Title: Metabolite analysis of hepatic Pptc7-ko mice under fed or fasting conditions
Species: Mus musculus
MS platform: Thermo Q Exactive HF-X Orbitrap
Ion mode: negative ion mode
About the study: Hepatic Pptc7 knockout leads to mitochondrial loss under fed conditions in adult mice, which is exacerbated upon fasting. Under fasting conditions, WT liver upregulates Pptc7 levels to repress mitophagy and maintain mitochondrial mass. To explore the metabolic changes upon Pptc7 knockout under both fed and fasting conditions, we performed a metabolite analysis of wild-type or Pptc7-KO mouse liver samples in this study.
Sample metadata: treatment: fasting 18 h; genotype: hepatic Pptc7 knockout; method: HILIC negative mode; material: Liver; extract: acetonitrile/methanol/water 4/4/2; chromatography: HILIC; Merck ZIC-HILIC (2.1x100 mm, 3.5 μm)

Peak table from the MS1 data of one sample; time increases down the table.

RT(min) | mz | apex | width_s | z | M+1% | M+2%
0.04 | 91.0291 | 7.4e5 | 3 | - | - | -
0.05 | 116.9334 | 8.7e5 | 33 | - | - | -
0.06 | 116.0244 | 1.3e6 | 6 | - | - | -
0.06 | 136.9902 | 1.1e6 | 16 | - | - | -
0.06 | 128.0343 | 7.5e5 | 9 | - | - | -
0.07 | 134.0462 | 1.6e6 | 25 | - | - | -
0.07 | 119.9459 | 1.1e6 | 5 | - | - | -
0.09 | 124.0006 | 2.6e6 | 29 | - | - | -
0.11 | 91.0291 | 8.1e5 | 7 | - | - | -
0.16 | 119.9459 | 1.1e6 | 5 | - | - | -
0.21 | 116.0244 | 1.4e6 | 26 | - | - | -
0.21 | 93.0084 | 1.3e6 | 19 | - | - | -
0.21 | 91.0291 | 8.7e5 | 4 | - | - | -
0.22 | 85.0033 | 1.9e6 | 16 | - | - | -
0.22 | 114.9352 | 1.9e6 | 34 | - | - | -
0.25 | 231.9431 | 6.4e5 | 25 | - | - | -
0.27 | 94.9796 | 2.8e6 | 30 | - | - | -
0.29 | 85.0033 | 1.8e6 | 16 | - | - | -
0.29 | 156.9976 | 1.5e6 | 30 | - | - | -
0.29 | 248.9729 | 1.1e6 | 27 | - | - | -
0.29 | 374.8942 | 4.1e6 | 30 | - | - | -
0.29 | 223.0195 | 2.9e6 | 29 | - | - | -
0.29 | 235.9531 | 2.7e6 | 29 | - | - | -
0.29 | 156.0004 | 2.2e6 | 30 | - | - | -
0.29 | 315.9268 | 1.2e6 | 25 | - | - | -
0.29 | 119.9460 | 1.1e6 | 17 | - | - | -
0.29 | 116.9714 | 8.0e5 | 27 | - | - | -
0.29 | 376.8903 | 6.8e5 | 28 | - | - | -
0.33 | 159.9645 | 6.8e5 | 28 | - | - | -
0.33 | 93.0084 | 1.2e6 | 12 | - | - | -
0.36 | 521.2655 | 2.5e6 | 3 | 1 | 28 | -
0.36 | 384.1813 | 1.7e6 | 3 | 1 | 21 | -
0.36 | 401.1716 | 1.4e6 | 2 | 1 | 20 | -
0.36 | 156.0042 | 1.1e6 | 30 | - | - | -
0.36 | 365.2669 | 7.7e5 | 28 | - | - | -
0.38 | 146.9075 | 6.0e5 | 28 | - | - | -
0.39 | 489.2774 | 4.2e6 | 2 | 1 | 32 | -
0.39 | 244.9079 | 1.2e6 | 3 | - | - | -
0.39 | 246.9050 | 1.1e6 | 4 | - | - | -
0.40 | 285.1165 | 2.4e6 | 2 | - | - | -
0.40 | 317.1390 | 7.6e5 | 2 | - | - | -
0.40 | 481.0345 | 5.3e5 | 2 | - | - | -
0.40 | 421.2265 | 1.7e6 | 2 | - | - | -
0.40 | 136.9903 | 1.1e6 | 15 | - | - | -
0.40 | 91.0291 | 8.3e5 | 14 | - | - | -
0.40 | 417.0221 | 6.4e5 | 2 | - | - | -
0.40 | 353.0098 | 6.3e5 | 2 | - | - | -
0.40 | 140.9072 | 5.6e5 | 9 | - | - | -
0.41 | 379.2157 | 2.8e6 | 2 | - | - | -
0.41 | 344.0485 | 2.6e6 | 2 | - | - | -
0.41 | 287.9942 | 9.3e5 | 5 | - | - | -
0.41 | 157.0050 | 6.2e5 | 29 | - | - | -
0.41 | 192.0660 | 5.4e5 | 3 | - | - | -
0.42 | 238.0717 | 3.4e6 | 4 | - | - | -
0.42 | 509.2572 | 1.8e6 | 6 | - | - | -
0.42 | 365.2362 | 1.4e6 | 2 | - | - | -
0.42 | 269.1392 | 9.5e5 | 2 | - | - | -
0.42 | 420.0469 | 6.0e5 | 3 | - | - | -
0.43 | 493.3354 | 3.8e6 | 2 | 1 | 37 | -
0.43 | 550.2817 | 2.8e6 | 2 | - | - | -
0.43 | 551.3055 | 2.4e6 | 2 | - | - | -
0.43 | 375.1820 | 1.7e6 | 2 | - | - | -
0.43 | 404.0695 | 9.3e5 | 2 | - | - | -
0.43 | 501.2779 | 7.7e5 | 3 | - | - | -
0.44 | 350.1251 | 4.3e6 | 2 | - | - | -
0.44 | 337.1324 | 4.2e6 | 2 | - | - | -
0.44 | 461.2728 | 2.4e6 | 3 | - | - | -
0.44 | 491.3198 | 2.0e6 | 2 | - | - | -
0.44 | 244.8968 | 1.9e6 | 28 | - | - | -
0.45 | 464.2691 | 3.1e6 | 3 | - | - | -
0.45 | 479.2833 | 3.0e6 | 4 | 1 | 32 | -
0.45 | 437.2574 | 2.6e6 | 2 | - | - | -
0.45 | 224.0560 | 2.5e6 | 3 | - | - | -
0.45 | 172.1335 | 2.2e6 | 2 | - | - | -
0.45 | 460.3105 | 2.1e6 | 2 | - | - | -
0.45 | 435.2040 | 1.3e6 | 3 | - | - | -
0.45 | 307.1579 | 1.1e6 | 2 | - | - | -
0.45 | 915.5988 | 9.9e5 | 2 | - | - | -
0.45 | 314.0715 | 9.6e5 | 3 | - | - | -
0.45 | 240.0511 | 9.1e5 | 6 | - | - | -
0.45 | 527.3044 | 7.0e5 | 3 | - | - | -
0.45 | 507.2400 | 5.7e5 | 2 | - | - | -
0.45 | 194.9879 | 5.4e5 | 29 | - | - | -
0.46 | 602.4815 | 3.3e6 | 3 | 1 | 40 | -
0.46 | 483.3146 | 3.1e6 | 2 | - | - | -
0.46 | 458.2946 | 3.0e6 | 2 | - | - | -
0.46 | 421.2026 | 2.3e6 | 3 | - | - | -
0.46 | 698.2868 | 2.0e6 | 2 | - | - | -
0.46 | 143.0202 | 5.3e5 | 29 | - | - | -
0.47 | 459.3268 | 3.6e6 | 2 | - | - | -
0.47 | 430.2631 | 3.5e6 | 3 | - | - | -
0.47 | 509.3302 | 2.6e6 | 2 | - | - | -
0.47 | 91.0210 | 2.2e6 | 4 | - | - | -
0.47 | 572.4351 | 1.9e6 | 2 | - | - | -
0.47 | 586.4509 | 1.9e6 | 2 | - | - | -
0.47 | 495.3147 | 1.8e6 | 2 | - | - | -
0.47 | 241.0561 | 1.4e6 | 3 | - | - | -
0.47 | 241.1443 | 9.9e5 | 2 | - | - | -
0.47 | 132.8669 | 9.1e5 | 3 | - | - | -
0.47 | 507.3146 | 8.5e5 | 3 | - | - | -
0.47 | 225.0249 | 8.4e5 | 3 | - | - | -
0.47 | 217.8777 | 8.2e5 | 3 | - | - | -
0.47 | 149.0086 | 8.0e5 | 3 | - | - | -
0.47 | 475.3213 | 8.0e5 | 3 | - | - | -
0.47 | 166.0397 | 7.6e5 | 2 | - | - | -
0.48 | 428.2474 | 4.8e6 | 2 | - | - | -
0.48 | 403.2642 | 2.9e6 | 2 | - | - | -
0.48 | 466.2844 | 2.8e6 | 2 | - | - | -
0.48 | 446.2584 | 2.7e6 | 3 | 1 | 22 | -
0.48 | 178.0867 | 2.6e6 | 3 | - | - | -
0.48 | 162.9815 | 2.5e6 | 31 | - | - | -
0.48 | 135.9700 | 2.3e6 | 36 | - | - | -
0.48 | 653.4059 | 1.4e6 | 2 | - | - | -
0.48 | 240.0590 | 1.3e6 | 4 | - | - | -
0.48 | 453.2522 | 1.2e6 | 3 | - | - | -
0.48 | 462.2526 | 1.0e6 | 3 | - | - | -
0.48 | 315.0754 | 9.5e5 | 2 | - | - | -
0.48 | 632.4924 | 4.1e6 | 2 | - | - | -
0.48 | 374.7231 | 3.3e6 | 2 | - | - | -
0.48 | 495.2779 | 3.2e6 | 3 | 1 | 31 | -
0.48 | 319.9755 | 2.8e6 | 3 | - | - | -
0.48 | 298.0952 | 2.6e6 | 3 | - | - | -
0.48 | 281.1426 | 2.5e6 | 2 | - | - | -
0.48 | 337.1859 | 2.4e6 | 3 | - | - | -
0.48 | 344.0295 | 2.1e6 | 2 | - | - | -
0.48 | 270.0275 | 2.1e6 | 3 | - | - | -
0.48 | 567.3005 | 1.9e6 | 2 | - | - | -
0.48 | 511.2731 | 1.8e6 | 8 | - | - | -
0.48 | 247.1700 | 1.8e6 | 2 | - | - | -
0.48 | 305.2154 | 1.7e6 | 2 | - | - | -
0.48 | 134.0462 | 1.6e6 | 6 | - | - | -
0.48 | 181.0532 | 1.5e6 | 2 | - | - | -
0.48 | 335.1898 | 1.4e6 | 2 | - | - | -
0.48 | 319.2309 | 1.1e6 | 2 | - | - | -
0.48 | 528.3383 | 1.0e6 | 2 | - | - | -
0.49 | 188.1108 | 4.8e6 | 3 | - | - | -
0.49 | 388.1554 | 4.6e6 | 2 | - | - | -
0.49 | 361.1868 | 3.7e6 | 2 | - | - | -
0.49 | 460.2375 | 3.5e6 | 2 | - | - | -
0.49 | 358.2121 | 3.4e6 | 2 | - | - | -
0.49 | 291.1997 | 3.4e6 | 3 | - | - | -
0.49 | 349.9828 | 3.4e6 | 3 | - | - | -
0.49 | 84.9501 | 2.8e6 | 34 | - | - | -
0.49 | 289.1778 | 2.6e6 | 2 | - | - | -
0.49 | 489.2773 | 2.6e6 | 3 | - | - | -
0.49 | 420.2495 | 2.2e6 | 3 | - | - | -
0.49 | 543.2969 | 2.1e6 | 2 | - | - | -
0.49 | 321.1739 | 2.0e6 | 2 | - | - | -
0.49 | 204.0881 | 1.7e6 | 2 | - | - | -
0.49 | 497.3302 | 1.7e6 | 2 | - | - | -
0.49 | 336.9094 | 1.4e6 | 29 | - | - | -
0.49 | 365.9603 | 1.2e6 | 3 | - | - | -
0.49 | 117.9276 | 1.1e6 | 6 | - | - | -
0.49 | 224.0273 | 1.0e6 | 3 | - | - | -
0.50 | 134.0060 | 4.7e6 | 3 | - | - | -
0.50 | 197.0966 | 4.2e6 | 2 | - | - | -
0.50 | 277.1841 | 4.2e6 | 3 | - | - | -
0.50 | 371.9647 | 3.9e6 | 2 | - | - | -
0.50 | 293.9535 | 3.8e6 | 3 | - | - | -
0.50 | 173.9567 | 3.4e6 | 5 | - | - | -
0.50 | 290.2774 | 3.2e6 | 3 | - | - | -
0.50 | 303.9987 | 3.1e6 | 2 | - | - | -
0.50 | 174.9539 | 2.5e6 | 4 | - | - | -
0.50 | 183.0041 | 2.1e6 | 3 | - | - | -
0.50 | 283.9911 | 1.9e6 | 2 | - | - | -
0.50 | 367.2848 | 1.7e6 | 3 | - | - | -
0.50 | 123.9011 | 1.6e6 | 15 | - | - | -
0.50 | 631.4863 | 1.1e6 | 3 | - | - | -
0.50 | 121.0284 | 5.7e5 | 5 | - | - | -
0.51 | 399.2205 | 4.9e6 | 2 | - | - | -
0.51 | 276.0698 | 4.9e6 | 2 | - | - | -
0.51 | 397.2051 | 4.3e6 | 4 | 1 | 22 | -
0.51 | 268.0142 | 4.3e6 | 3 | - | - | -
0.51 | 414.2317 | 2.9e6 | 2 | - | - | -
0.51 | 128.0707 | 2.8e6 | 3 | - | - | -
0.51 | 166.9776 | 2.0e6 | 3 | - | - | -
0.51 | 569.3153 | 1.9e6 | 2 | - | - | -
0.51 | 374.9387 | 1.8e6 | 4 | - | - | -
0.51 | 137.9856 | 8.2e5 | 31 | - | - | -
0.52 | 658.5163 | 3.8e6 | 2 | - | - | -
0.52 | 613.3376 | 3.3e6 | 2 | - | - | -
0.52 | 383.2204 | 3.0e6 | 2 | - | - | -
0.52 | 297.2798 | 2.9e6 | 2 | - | - | -
0.52 | 416.2837 | 2.9e6 | 3 | - | - | -
0.52 | 198.0766 | 2.0e6 | 3 | - | - | -
0.52 | 135.9886 | 1.4e6 | 3 | - | - | -
0.53 | 377.2361 | 4.5e6 | 2 | - | - | -
0.53 | 248.1323 | 3.1e6 | 2 | - | - | -
0.54 | 269.2486 | 4.3e6 | 3 | - | - | -
0.54 | 375.2210 | 4.1e6 | 2 | - | - | -
0.54 | 406.2056 | 4.1e6 | 3 | - | - | -
0.54 | 402.2314 | 3.6e6 | 3 | - | - | -
0.54 | 669.4374 | 3.4e6 | 3 | - | - | -
0.54 | 398.2001 | 3.2e6 | 2 | - | - | -
0.54 | 243.9598 | 1.6e6 | 3 | - | - | -
0.54 | 247.0103 | 1.3e6 | 4 | - | - | -
0.54 | 79.9562 | 1.3e6 | 5 | - | - | -
0.54 | 216.9664 | 1.1e6 | 2 | - | - | -
0.54 | 344.1534 | 4.5e6 | 3 | - | - | -
0.54 | 274.2745 | 4.2e6 | 2 | - | - | -
